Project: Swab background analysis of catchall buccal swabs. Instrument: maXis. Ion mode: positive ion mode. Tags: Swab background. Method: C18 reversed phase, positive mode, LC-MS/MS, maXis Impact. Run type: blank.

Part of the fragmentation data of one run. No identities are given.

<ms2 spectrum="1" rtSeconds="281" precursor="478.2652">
<mzs>83.049 101.063 111.048 113.063 127.073 155.070 156.072 173.081 217.107 218.106 260.051 261.140 262.134 279.008 321.004 345.155 347.124 389.182 433.205 434.209 448.406 478.268</mzs>
<intensities>69 108 149 103 61 999 148 260 108 72 100 82 64 60 68 110 71 95 755 100 68 132</intensities>
</ms2>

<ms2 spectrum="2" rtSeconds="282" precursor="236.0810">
<mzs>100.992 111.044 113.059 119.003 120.996 123.013 127.075 139.007 141.022 145.018 155.070 156.074 157.017 159.033 163.029 167.002 181.040 185.013 185.047 203.023 203.060 229.075</mzs>
<intensities>416 413 320 311 134 167 165 509 463 966 999 153 314 328 633 170 174 202 201 153 182 127</intensities>
</ms2>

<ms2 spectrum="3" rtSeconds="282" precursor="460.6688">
<mzs>111.043 116.963 145.023 154.028 155.070 158.048 160.989 167.036 173.081 179.001 180.043 189.049 222.054 244.067 245.068 246.066 249.043 271.027 289.038 377.089 457.195 458.196</mzs>
<intensities>116 114 203 144 494 242 118 338 118 173 342 219 150 999 143 112 117 130 352 155 144 748</intensities>
</ms2>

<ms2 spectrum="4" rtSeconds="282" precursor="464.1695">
<mzs>111.044 149.025 155.071 159.050 162.971 167.053 171.040 173.082 184.047 187.011 213.022 245.068 246.064 247.062 248.066 249.062 253.054 255.058 256.056 257.051 297.033 385.097</mzs>
<intensities>265 178 549 128 111 114 135 235 587 206 293 428 396 164 162 116 310 156 146 999 176 122</intensities>
</ms2>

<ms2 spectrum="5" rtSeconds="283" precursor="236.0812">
<mzs>83.049 99.045 100.991 111.044 113.059 119.002 120.995 123.012 127.076 139.007 141.022 145.018 155.071 156.073 157.019 159.033 163.028 167.039 181.040 185.013 185.050 211.067</mzs>
<intensities>142 198 409 561 322 270 278 236 203 668 634 568 999 160 236 218 577 150 205 142 143 180</intensities>
</ms2>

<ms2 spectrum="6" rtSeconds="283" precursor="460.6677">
<mzs>111.045 116.964 145.022 154.031 155.071 158.049 167.037 167.051 173.081 179.000 180.043 189.048 217.105 222.054 244.067 245.067 246.064 249.042 271.027 289.037 457.193 458.197</mzs>
<intensities>80 99 252 120 313 192 173 154 75 120 424 203 96 143 999 203 85 109 146 328 125 693</intensities>
</ms2>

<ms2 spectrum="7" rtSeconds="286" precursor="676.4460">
<mzs>85.067 87.044 103.075 105.083 126.042 129.092 130.097 131.069 131.105 147.101 173.117 175.094 191.129 217.139 244.063 249.176 285.098 363.234 385.238 419.127 455.192 499.217</mzs>
<intensities>134 236 999 148 119 740 123 130 194 775 510 125 199 167 393 136 127 148 184 125 157 171</intensities>
</ms2>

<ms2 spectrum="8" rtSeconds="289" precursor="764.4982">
<mzs>80.951 87.041 88.046 103.075 117.091 120.991 129.090 147.101 161.132 173.118 177.108 191.126 217.145 222.169 235.154 261.161 266.200 346.857 455.190 529.495 739.932 764.494</mzs>
<intensities>139 188 101 999 147 114 586 895 101 315 144 117 171 142 150 127 105 101 135 117 106 250</intensities>
</ms2>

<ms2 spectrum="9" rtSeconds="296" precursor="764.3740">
<mzs>217.105 262.137 764.374</mzs>
<intensities>18 19 999</intensities>
</ms2>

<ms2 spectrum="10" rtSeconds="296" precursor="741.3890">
<mzs>89.060 111.044 133.087 137.060 155.071 156.074 173.081 174.086 181.087 199.096 217.107 243.122 261.133 262.137 305.160 389.180 390.183 433.208 434.208 477.232 521.258 741.389</mzs>
<intensities>94 134 75 130 999 94 581 79 79 155 597 105 367 77 117 283 71 230 107 198 124 83</intensities>
</ms2>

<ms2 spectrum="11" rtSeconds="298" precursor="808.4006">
<mzs>155.070 217.105 787.420 808.401</mzs>
<intensities>24 18 12 999</intensities>
</ms2>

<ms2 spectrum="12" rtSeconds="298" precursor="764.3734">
<mzs>134.090 135.087 147.101 155.072 161.120 173.079 177.116 219.116 279.184 307.162 348.102 416.388 431.179 455.190 524.264 546.716 660.431 706.327 721.947 732.945 761.436 764.373</mzs>
<intensities>24 24 27 48 28 47 26 26 27 24 30 25 25 37 26 25 28 24 26 26 29 999</intensities>
</ms2>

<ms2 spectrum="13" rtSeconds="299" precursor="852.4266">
<mzs>103.078 131.107 155.071 156.073 172.097 174.089 182.088 217.108 261.133 262.139 264.154 291.186 353.217 434.216 478.234 479.237 622.031 832.460 833.445 848.460 850.514 852.426</mzs>
<intensities>13 17 24 21 13 16 16 20 28 21 13 15 14 18 17 15 18 13 20 18 18 999</intensities>
</ms2>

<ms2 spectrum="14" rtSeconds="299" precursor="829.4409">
<mzs>111.045 133.086 137.061 155.071 156.073 173.082 177.114 199.094 217.105 261.133 287.152 305.159 345.154 389.181 390.187 415.197 433.204 477.235 478.233 521.257 635.330 829.441</mzs>
<intensities>128 190 214 955 189 999 168 265 883 422 190 293 167 278 160 149 251 330 138 205 128 199</intensities>
</ms2>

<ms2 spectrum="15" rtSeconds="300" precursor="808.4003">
<mzs>133.081 149.072 155.073 172.094 177.086 185.112 268.114 336.734 344.875 346.161 388.940 391.127 397.657 520.870 536.219 557.521 618.828 622.055 657.268 705.973 722.642 808.401</mzs>
<intensities>46 64 42 50 43 46 46 57 55 51 47 43 44 48 47 43 54 45 51 41 41 999</intensities>
</ms2>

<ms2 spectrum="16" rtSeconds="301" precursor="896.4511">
<mzs>133.088 155.072 156.073 173.080 186.084 217.106 218.151 236.077 261.131 325.190 341.002 389.179 392.823 409.230 425.176 572.168 624.782 718.794 719.615 781.972 823.814 896.453</mzs>
<intensities>62 78 55 121 49 93 48 54 80 61 51 71 55 50 163 52 49 69 53 53 55 999</intensities>
</ms2>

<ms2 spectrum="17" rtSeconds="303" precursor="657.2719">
<mzs>131.002 140.105 181.117 206.091 217.109 251.087 268.906 271.144 271.933 294.101 300.084 347.105 378.657 390.026 434.036 478.203 543.119 556.024 603.952 633.028 635.226 657.273</mzs>
<intensities>70 88 91 65 81 69 68 72 72 93 77 69 67 75 70 75 64 69 67 69 65 999</intensities>
</ms2>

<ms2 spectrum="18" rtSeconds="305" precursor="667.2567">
<mzs>173.083 351.987 389.187 393.967 405.154 416.307 451.255 455.995 475.161 475.201 475.987 493.211 505.173 519.192 520.004 540.000 622.026 622.270 623.029 623.280 624.274 667.257</mzs>
<intensities>31 19 18 19 17 19 16 20 16 17 22 29 18 16 19 19 331 16 42 21 18 999</intensities>
</ms2>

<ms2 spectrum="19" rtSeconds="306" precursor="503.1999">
<mzs>111.048 127.075 147.097 155.074 199.080 210.950 226.846 253.071 254.946 259.099 265.027 296.899 311.000 319.167 329.254 443.757 444.793 459.212 460.229 500.212 501.230 503.202</mzs>
<intensities>89 75 70 82 72 69 72 68 68 80 78 69 89 80 87 79 70 98 72 124 75 999</intensities>
</ms2>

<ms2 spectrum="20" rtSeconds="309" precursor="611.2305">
<mzs>102.069 103.076 111.073 173.082 187.078 209.126 245.063 248.210 277.113 309.896 321.102 365.975 386.028 451.151 469.888 470.207 471.167 567.242 568.236 569.257 609.341 611.231</mzs>
<intensities>56 48 65 59 48 53 56 53 54 52 62 52 52 49 69 51 48 279 52 58 146 999</intensities>
</ms2>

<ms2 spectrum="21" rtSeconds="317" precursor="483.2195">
<mzs>100.052 111.046 127.075 128.077 145.024 155.070 156.072 172.098 173.081 189.104 207.069 208.055 208.101 217.110 251.075 254.100 254.904 261.132 389.179 433.200 481.202 483.220</mzs>
<intensities>106 441 152 94 92 517 118 192 546 95 102 108 148 261 118 128 104 165 112 136 156 999</intensities>
</ms2>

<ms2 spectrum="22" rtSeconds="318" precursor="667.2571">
<mzs>149.071 155.069 175.083 182.970 217.107 229.106 264.057 342.123 346.161 389.230 431.147 440.029 476.024 493.215 501.179 519.200 540.007 622.028 623.034 624.028 664.253 667.257</mzs>
<intensities>8 18 10 9 8 9 8 23 11 9 9 8 8 10 14 19 14 142 21 10 8 999</intensities>
</ms2>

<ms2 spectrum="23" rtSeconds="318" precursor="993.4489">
<mzs>155.071 181.087 217.109 261.136 353.374 433.195 434.204 435.211 477.238 478.243 502.268 513.586 523.222 630.779 639.191 651.307 667.260 801.365 811.676 903.602 977.476 993.449</mzs>
<intensities>27 16 21 19 17 20 26 24 34 18 17 18 18 18 18 18 38 17 16 17 20 999</intensities>
</ms2>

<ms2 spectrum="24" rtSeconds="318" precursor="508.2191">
<mzs>101.063 111.044 128.074 137.065 141.985 145.018 155.071 173.082 217.103 219.089 251.079 273.064 291.074 291.145 297.017 358.155 361.117 384.939 444.203 489.158 505.208 508.217</mzs>
<intensities>266 413 274 329 371 552 999 527 738 270 675 523 434 266 367 637 426 274 316 274 447 797</intensities>
</ms2>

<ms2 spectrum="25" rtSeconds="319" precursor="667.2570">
<mzs>107.072 155.070 247.881 248.959 253.067 314.019 336.085 406.159 414.143 487.909 493.212 519.190 539.786 540.005 622.028 622.135 623.033 623.269 624.034 627.374 665.273 667.259</mzs>
<intensities>28 36 21 21 21 24 23 20 19 19 19 22 22 25 329 23 53 19 29 19 20 999</intensities>
</ms2>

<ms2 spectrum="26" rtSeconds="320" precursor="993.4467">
<mzs>89.060 137.065 173.100 217.122 220.073 254.107 309.137 409.183 477.224 483.955 540.976 583.677 599.748 622.022 653.333 656.334 668.251 694.688 728.136 849.966 989.534 993.450</mzs>
<intensities>76 66 68 52 55 49 49 64 71 53 54 51 52 71 54 53 61 50 54 64 66 999</intensities>
</ms2>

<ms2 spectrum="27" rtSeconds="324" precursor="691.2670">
<mzs>149.073 217.107 234.951 255.136 268.948 311.108 318.101 319.116 346.102 389.085 401.182 455.192 516.175 540.006 546.990 563.012 573.772 583.317 602.024 647.280 689.304 691.268</mzs>
<intensities>47 62 47 85 46 52 58 46 65 53 53 55 44 79 49 44 54 49 90 97 56 999</intensities>
</ms2>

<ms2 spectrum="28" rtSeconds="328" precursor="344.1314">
<mzs>100.991 111.044 113.059 127.076 145.018 146.020 155.071 156.075 163.029 181.039 181.064 207.055 236.082 251.081 252.084 255.055 273.065 274.069 291.076 317.092 322.117 344.130</mzs>
<intensities>75 77 58 70 350 44 999 103 388 131 122 57 72 806 75 130 451 52 212 59 104 192</intensities>
</ms2>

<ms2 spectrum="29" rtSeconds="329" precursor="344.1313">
<mzs>100.991 111.045 113.060 127.076 141.022 145.017 155.071 156.074 163.029 173.082 181.040 181.062 185.013 207.054 236.080 251.081 252.086 255.055 273.065 291.076 322.117 344.131</mzs>
<intensities>65 130 81 97 45 412 999 82 395 58 105 161 60 52 69 682 72 146 389 184 113 168</intensities>
</ms2>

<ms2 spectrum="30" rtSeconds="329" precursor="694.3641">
<mzs>111.044 155.071 156.075 173.081 174.086 199.096 217.108 218.112 261.134 305.164 345.154 389.182 390.185 433.207 434.210 477.233 561.255 605.280 606.284 649.309 650.312 651.312</mzs>
<intensities>112 999 114 435 33 75 398 60 170 28 50 150 47 129 31 52 26 77 47 214 73 30</intensities>
</ms2>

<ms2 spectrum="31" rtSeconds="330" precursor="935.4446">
<mzs>133.085 155.071 156.074 173.083 199.096 217.108 218.110 261.134 262.137 389.180 390.184 433.205 434.212 606.286 738.361 739.363 914.465 915.463 931.491 932.498 933.508 935.446</mzs>
<intensities>7 36 9 21 7 23 12 19 8 7 9 14 10 9 7 9 15 14 13 10 12 999</intensities>
</ms2>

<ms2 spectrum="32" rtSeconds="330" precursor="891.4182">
<mzs>133.086 155.071 156.074 173.081 175.091 217.106 218.112 261.131 389.178 433.201 434.210 606.284 826.416 870.432 871.440 872.434 887.465 888.461 891.419</mzs>
<intensities>5 24 13 18 8 20 11 8 6 9 8 5 5 17 14 5 11 7 999</intensities>
</ms2>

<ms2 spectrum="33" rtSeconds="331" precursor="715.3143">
<mzs>155.071 217.109 344.130 433.206 695.339 715.315</mzs>
<intensities>11 6 16 6 7 999</intensities>
</ms2>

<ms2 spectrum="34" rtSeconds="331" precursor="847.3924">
<mzs>155.071 156.072 173.079 174.086 217.108 218.113 389.176 391.191 433.210 434.212 520.232 520.732 651.310 671.286 715.321 723.224 738.363 826.415 827.417 828.420 843.439 847.393</mzs>
<intensities>13 11 14 7 31 6 9 7 9 7 13 8 5 14 6 6 7 15 16 9 8 999</intensities>
</ms2>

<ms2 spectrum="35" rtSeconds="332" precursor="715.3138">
<mzs>111.047 112.047 155.071 156.081 157.072 173.080 174.082 201.112 217.108 218.114 219.074 311.754 344.126 389.180 418.219 433.205 434.212 622.027 671.279 696.323 715.314</mzs>
<intensities>6 5 23 5 6 18 7 9 15 5 5 5 14 8 8 20 5 6 8 6 999</intensities>
</ms2>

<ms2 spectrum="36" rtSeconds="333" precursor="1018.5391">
<mzs>111.044 133.089 155.070 173.081 217.107 243.125 261.135 389.176 433.209 477.232 521.259 671.291 672.286 693.337 719.339 737.382 825.403 826.421 869.436 1001.511 1002.512 1018.543</mzs>
<intensities>240 428 721 708 999 398 504 338 918 377 416 324 264 416 243 268 273 238 245 368 273 879</intensities>
</ms2>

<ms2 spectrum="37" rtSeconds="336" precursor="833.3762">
<mzs>111.044 123.083 155.071 173.083 203.100 217.111 229.107 230.113 261.138 265.108 309.138 371.169 389.177 433.206 434.214 543.255 602.053 647.669 649.291 671.308 682.740 833.378</mzs>
<intensities>175 67 176 158 56 360 191 68 89 69 57 58 145 165 84 81 75 62 82 73 57 999</intensities>
</ms2>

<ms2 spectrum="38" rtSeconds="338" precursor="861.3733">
<mzs>111.043 149.070 155.071 173.079 175.086 193.098 217.107 219.078 259.108 281.116 321.147 347.162 365.172 366.166 409.201 433.206 435.181 436.173 475.206 537.237 581.279 861.374</mzs>
<intensities>262 334 793 211 293 368 515 740 487 343 234 227 904 239 175 559 301 186 183 188 299 999</intensities>
</ms2>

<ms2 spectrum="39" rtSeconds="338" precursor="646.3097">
<mzs>107.088 111.043 111.081 115.041 127.077 155.070 156.076 173.080 174.081 217.107 218.111 257.169 261.133 266.057 345.161 389.180 433.214 454.785 531.249 605.282 644.008 646.310</mzs>
<intensities>47 53 47 45 109 999 59 191 44 433 56 44 134 47 76 184 79 45 50 91 79 596</intensities>
</ms2>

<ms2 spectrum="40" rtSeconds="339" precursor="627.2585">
<mzs>87.047 129.092 155.070 173.079 175.041 217.107 273.062 289.946 384.983 389.175 415.978 433.207 434.206 456.982 464.242 477.847 543.018 623.029 624.030 624.786 625.031 627.259</mzs>
<intensities>98 74 242 198 89 162 85 84 84 83 73 98 89 72 72 72 77 96 600 116 109 999</intensities>
</ms2>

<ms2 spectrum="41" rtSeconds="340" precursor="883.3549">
<mzs>135.082 172.097 185.106 199.094 254.099 256.096 280.971 313.026 365.002 468.919 477.217 521.374 572.592 580.655 653.627 702.596 765.338 801.005 861.212 862.365 881.430 883.355</mzs>
<intensities>25 22 29 24 36 22 26 22 35 23 25 23 30 25 25 24 24 26 21 47 22 999</intensities>
</ms2>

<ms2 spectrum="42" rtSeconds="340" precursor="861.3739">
<mzs>111.046 149.071 155.071 173.080 193.100 217.108 219.077 233.124 255.137 259.109 261.135 281.113 302.341 303.130 321.145 365.171 366.177 433.210 434.214 539.219 581.270 861.372</mzs>
<intensities>145 209 362 205 231 640 345 153 211 783 185 203 171 265 166 965 176 441 145 166 311 999</intensities>
</ms2>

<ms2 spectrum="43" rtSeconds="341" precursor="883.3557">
<mzs>150.073 155.071 193.059 217.107 239.086 261.137 365.157 366.178 433.206 435.172 450.675 452.685 493.148 644.015 649.294 671.282 760.347 855.149 862.374 863.381 880.873 883.357</mzs>
<intensities>8 9 8 11 8 9 9 9 10 13 17 9 8 10 10 10 11 8 12 8 9 999</intensities>
</ms2>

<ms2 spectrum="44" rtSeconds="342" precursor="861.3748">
<mzs>149.071 155.070 173.082 175.087 193.098 217.106 218.113 219.076 255.133 259.107 261.131 281.116 303.132 323.114 347.158 365.171 366.171 409.196 433.205 434.209 581.266 861.371</mzs>
<intensities>531 748 622 142 472 810 172 552 262 647 237 186 248 214 144 999 169 146 540 140 306 896</intensities>
</ms2>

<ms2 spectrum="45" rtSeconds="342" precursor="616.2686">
<mzs>111.046 127.080 155.070 156.078 173.081 217.110 233.097 250.112 251.083 252.078 261.133 273.064 291.085 329.149 361.117 385.259 472.815 473.198 552.747 613.257 613.765 616.268</mzs>
<intensities>76 54 193 55 175 73 51 56 91 42 50 75 44 59 50 41 43 43 40 67 88 999</intensities>
</ms2>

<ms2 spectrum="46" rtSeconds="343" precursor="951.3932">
<mzs>155.072 173.078 217.106 219.077 261.135 282.123 325.143 435.233 484.181 484.682 671.298 883.357 951.393</mzs>
<intensities>7 6 7 8 6 5 5 6 14 6 5 6 999</intensities>
</ms2>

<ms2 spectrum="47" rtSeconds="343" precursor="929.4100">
<mzs>155.071 156.075 173.080 217.107 218.112 219.077 220.081 261.132 263.102 281.114 325.139 389.179 433.206 434.208 435.174 477.231 605.283 607.250 649.302 650.311 651.274 929.411</mzs>
<intensities>999 100 278 816 176 729 104 211 107 243 151 239 725 223 435 143 97 163 379 181 138 522</intensities>
</ms2>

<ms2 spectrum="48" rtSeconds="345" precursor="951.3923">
<mzs>103.080 151.034 155.071 173.079 247.137 254.115 268.114 362.132 367.131 433.207 455.186 475.950 520.993 562.272 638.686 644.020 672.297 678.331 847.266 868.117 944.063 951.394</mzs>
<intensities>38 26 35 38 26 28 26 28 35 30 28 27 30 30 31 32 27 31 42 28 34 999</intensities>
</ms2>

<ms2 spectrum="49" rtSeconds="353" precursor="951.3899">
<mzs>155.068 217.106 434.212 484.182 484.680 485.181 930.405 949.416 951.391</mzs>
<intensities>8 7 8 19 9 6 6 5 999</intensities>
</ms2>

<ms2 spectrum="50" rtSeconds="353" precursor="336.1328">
<mzs>100.991 111.043 113.057 145.017 155.069 163.027 173.082 181.037 181.061 207.054 214.088 221.030 229.072 236.080 251.081 252.088 273.064 274.064 291.073 296.154 314.117 336.133</mzs>
<intensities>143 344 134 346 966 817 265 183 253 121 133 135 138 219 375 145 999 134 331 126 149 348</intensities>
</ms2>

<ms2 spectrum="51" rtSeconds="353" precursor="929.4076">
<mzs>155.070 156.074 173.081 217.107 218.110 219.076 220.080 261.132 281.113 325.138 389.179 391.148 433.205 434.209 435.175 477.232 497.213 607.244 649.304 650.305 651.274 929.408</mzs>
<intensities>799 83 384 999 115 636 107 273 316 128 253 122 884 161 282 113 100 133 410 144 134 451</intensities>
</ms2>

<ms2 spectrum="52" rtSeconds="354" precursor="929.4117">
<mzs>111.045 155.071 173.081 217.107 218.111 219.077 261.133 281.113 325.139 389.180 391.151 433.207 434.209 435.175 477.234 497.213 605.280 607.246 649.306 650.308 651.275 929.410</mzs>
<intensities>85 766 497 999 97 650 282 286 139 229 115 892 199 275 143 105 97 108 429 172 142 389</intensities>
</ms2>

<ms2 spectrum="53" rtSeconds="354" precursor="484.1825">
<mzs>127.073 145.018 155.070 163.027 172.097 173.080 181.038 217.106 219.076 220.080 231.112 251.079 252.081 255.094 273.065 289.122 291.075 339.106 361.116 362.127 435.175 484.183</mzs>
<intensities>165 210 999 195 144 189 170 153 741 202 120 739 169 158 841 118 373 118 247 126 157 755</intensities>
</ms2>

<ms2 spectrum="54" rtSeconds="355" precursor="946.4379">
<mzs>155.071 173.080 217.108 218.109 219.076 261.135 281.113 325.136 389.182 391.145 433.205 434.209 435.175 484.183 484.677 497.212 607.249 649.306 650.307 651.278 929.411 930.414</mzs>
<intensities>429 308 778 139 531 255 447 169 152 138 999 181 269 223 130 126 162 320 189 167 579 236</intensities>
</ms2>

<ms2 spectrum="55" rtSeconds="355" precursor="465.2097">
<mzs>100.051 107.070 108.091 111.045 113.060 117.056 120.063 155.071 173.082 174.082 175.051 177.093 193.061 208.101 217.108 219.077 220.082 240.105 255.044 263.104 325.138 433.216</mzs>
<intensities>98 81 84 430 124 86 102 999 628 205 118 147 90 250 514 510 156 460 100 106 107 109</intensities>
</ms2>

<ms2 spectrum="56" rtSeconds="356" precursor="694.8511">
<mzs>111.045 133.088 155.070 156.075 173.081 199.099 208.104 217.109 219.073 261.133 309.133 316.151 358.171 384.202 433.210 470.241 587.276 653.301 665.320 686.342 686.836 687.349</mzs>
<intensities>293 102 999 106 591 130 211 208 88 205 130 148 103 100 163 114 96 94 94 210 236 162</intensities>
</ms2>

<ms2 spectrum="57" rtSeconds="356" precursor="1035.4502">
<mzs>110.859 201.012 231.115 241.110 399.086 418.829 455.195 487.829 532.720 589.166 614.685 650.298 660.073 675.310 686.969 829.799 951.392 970.104 992.556 996.651 1032.428 1035.447</mzs>
<intensities>46 42 43 39 38 37 38 37 38 56 45 39 41 42 37 40 38 44 38 38 63 999</intensities>
</ms2>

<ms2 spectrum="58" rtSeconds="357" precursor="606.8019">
<mzs>111.044 127.075 137.059 155.071 156.073 173.082 208.104 217.106 261.132 296.153 316.148 336.145 389.180 404.200 409.177 433.208 490.236 490.741 512.251 598.289 598.792 599.284</mzs>
<intensities>208 76 59 999 103 267 211 196 119 93 72 52 58 93 44 47 87 69 57 193 122 70</intensities>
</ms2>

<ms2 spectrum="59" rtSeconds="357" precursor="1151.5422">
<mzs>133.085 155.072 173.082 177.116 217.108 261.133 305.163 389.177 433.209 434.210 435.215 477.232 522.264 649.299 887.385 1129.569 1130.556 1131.565 1147.587 1148.590 1149.603 1151.543</mzs>
<intensities>16 46 22 11 24 35 13 23 25 14 11 12 12 17 15 16 34 37 55 26 11 999</intensities>
</ms2>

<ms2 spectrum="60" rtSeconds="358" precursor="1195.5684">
<mzs>155.071 156.072 173.080 217.108 218.108 261.134 305.161 349.182 389.180 415.197 433.207 477.234 478.233 543.248 822.378 1174.585 1175.598 1176.596 1191.622 1192.624 1193.614 1195.571</mzs>
<intensities>92 23 41 92 23 47 31 22 19 23 48 26 25 21 21 45 39 20 68 49 30 999</intensities>
</ms2>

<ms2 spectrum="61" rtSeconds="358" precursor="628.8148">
<mzs>89.059 111.044 127.073 155.071 156.074 173.081 208.102 217.108 261.134 296.149 316.153 389.187 404.203 426.721 433.210 512.252 534.262 587.266 620.302 620.799 621.801 627.275</mzs>
<intensities>65 106 75 999 132 178 100 218 110 90 93 72 175 65 67 137 71 61 172 164 60 56</intensities>
</ms2>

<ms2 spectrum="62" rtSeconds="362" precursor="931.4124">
<mzs>155.070 156.082 179.067 217.107 261.051 281.112 375.149 389.179 434.201 452.181 452.684 455.184 460.159 500.140 607.284 843.356 844.360 878.817 910.432 911.440 912.453 931.413</mzs>
<intensities>31 6 7 9 7 8 6 8 9 29 22 7 6 6 6 8 7 6 8 10 6 999</intensities>
</ms2>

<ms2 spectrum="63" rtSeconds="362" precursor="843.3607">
<mzs>84.046 149.073 157.090 173.080 185.125 217.108 391.190 433.214 434.205 452.181 541.942 610.262 615.089 671.260 749.519 787.809 794.805 822.380 823.373 824.382 841.365 843.361</mzs>
<intensities>8 8 8 14 7 9 12 11 7 7 8 8 7 7 8 8 8 9 14 7 7 999</intensities>
</ms2>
